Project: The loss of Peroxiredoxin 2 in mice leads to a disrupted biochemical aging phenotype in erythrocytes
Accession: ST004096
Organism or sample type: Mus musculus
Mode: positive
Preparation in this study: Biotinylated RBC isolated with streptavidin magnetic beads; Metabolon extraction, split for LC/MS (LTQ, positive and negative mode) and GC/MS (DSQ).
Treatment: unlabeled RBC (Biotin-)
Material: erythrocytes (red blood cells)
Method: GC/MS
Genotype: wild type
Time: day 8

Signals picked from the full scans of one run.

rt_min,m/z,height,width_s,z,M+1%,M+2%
5.31,149.2,2.4e5,2,1,20,-
5.31,90.4,2.0e5,2,-,-,-
5.31,216.2,1.7e5,2,1,13,10
5.31,51.0,1.6e5,2,-,-,-
5.31,133.2,1.5e5,1,-,-,-
5.31,59.1,1.2e5,2,-,-,-
5.31,79.0,1.2e5,1,-,-,-
5.31,114.0,1.1e5,1,-,-,-
5.31,206.3,1.1e5,4,-,-,-
5.31,119.0,1.0e5,1,-,-,-
5.31,63.2,9.6e4,2,-,-,-
5.31,65.9,9.0e4,1,-,-,-
5.31,52.2,8.8e4,1,-,-,-
5.31,86.0,8.3e4,1,-,-,-
5.31,89.0,7.9e4,2,-,-,-
5.31,189.2,7.1e4,2,-,-,-
5.31,145.2,6.4e4,3,-,-,-
5.32,146.3,1.6e5,2,-,-,-
5.32,115.1,1.5e5,1,-,-,-
5.32,104.1,1.3e5,2,-,-,-
5.32,57.1,1.2e5,2,-,-,-
5.32,103.1,9.1e4,1,-,-,-
5.32,55.2,6.7e4,2,-,-,-
5.32,70.1,6.5e4,3,-,-,-
5.32,118.5,6.0e4,2,-,-,-
5.32,89.5,1.5e5,2,-,-,-
5.32,84.3,7.9e4,3,-,-,-
5.32,58.2,7.7e4,3,-,-,-
5.32,56.2,6.5e4,4,-,-,-
5.33,84.1,7.6e4,2,-,-,-
5.34,131.0,8.8e4,1,-,-,-
5.37,188.2,2.7e5,2,1,10,-
5.37,144.2,2.3e5,1,-,-,-
5.37,202.3,8.0e4,1,-,-,-
5.37,158.2,6.1e4,1,-,-,-
5.37,146.7,2.8e5,3,-,-,-
5.37,76.1,1.2e5,1,-,-,-
5.37,120.1,1.1e5,2,-,-,-
5.38,187.8,9.8e4,2,-,-,-
5.38,66.0,6.4e4,3,-,-,-
5.38,242.2,1.1e5,2,-,-,-
5.39,240.5,1.1e5,1,-,-,-
5.39,211.0,7.0e4,1,-,-,-
5.39,195.2,6.1e4,2,-,-,-
5.41,245.1,2.6e5,1,-,-,-
5.41,130.1,1.8e5,1,-,-,-
5.41,133.0,1.5e5,3,-,-,-
5.41,59.1,1.3e5,2,-,-,-
5.41,145.3,1.3e5,1,-,-,-
5.41,224.2,1.3e5,1,-,-,-
5.41,246.1,9.0e4,2,-,-,-
5.41,247.1,8.4e4,1,-,-,-
5.41,174.1,8.3e4,1,-,-,-
5.41,193.2,6.5e4,1,-,-,-
5.41,233.2,6.3e4,1,-,-,-
5.41,280.7,6.0e4,3,-,-,-
5.41,340.2,5.9e4,1,-,-,-
5.42,151.1,2.2e5,1,-,-,-
5.42,276.2,2.1e5,1,1,28,-
5.42,149.1,1.9e5,1,-,-,-
5.42,209.1,1.9e5,1,1,20,-
5.42,189.2,1.7e5,1,-,-,-
5.42,220.2,1.6e5,2,-,-,-
5.42,191.1,1.5e5,2,-,-,-
5.42,150.2,1.4e5,1,-,-,-
5.42,99.9,1.4e5,2,-,-,-
5.42,205.1,1.3e5,2,-,-,-
5.42,131.1,1.3e5,2,-,-,-
5.42,232.1,1.3e5,1,-,-,-
5.42,173.0,1.2e5,1,-,-,-
5.42,168.1,1.1e5,1,1,20,-
5.42,190.2,1.1e5,1,-,-,-
5.42,206.3,1.1e5,2,-,-,-
5.42,132.1,1.0e5,1,-,-,-
5.42,204.0,9.5e4,1,-,-,-
5.42,57.6,9.3e4,2,-,-,-
5.42,155.2,9.0e4,1,-,-,-
5.42,119.3,8.0e4,2,-,-,-
5.42,78.1,7.0e4,2,-,-,-
5.42,115.3,6.7e4,1,-,-,-
5.42,117.1,6.6e4,1,-,-,-
5.42,100.2,1.8e5,1,-,-,-
5.42,116.2,1.0e5,1,-,-,-
5.42,144.3,1.0e5,1,-,-,-
5.42,159.2,7.5e4,2,-,-,-
5.42,250.7,6.0e4,1,-,-,-
5.42,193.0,9.2e4,1,1,24,-
5.42,115.9,6.7e4,2,-,-,-
5.44,76.7,2.1e5,3,-,-,-
5.44,55.2,1.0e5,3,-,-,-
5.44,54.1,6.4e4,2,-,-,-
5.45,99.1,3.0e5,2,-,-,-
5.45,68.1,6.8e4,2,-,-,-
5.45,112.4,5.8e4,4,-,-,-
5.45,98.1,1.6e5,2,-,-,-
5.45,186.3,6.7e4,1,-,-,-
5.45,82.2,5.9e4,2,-,-,-
5.45,86.1,1.2e5,2,-,-,-
5.46,96.1,9.8e4,4,-,-,-
5.46,190.7,7.7e4,2,-,-,-
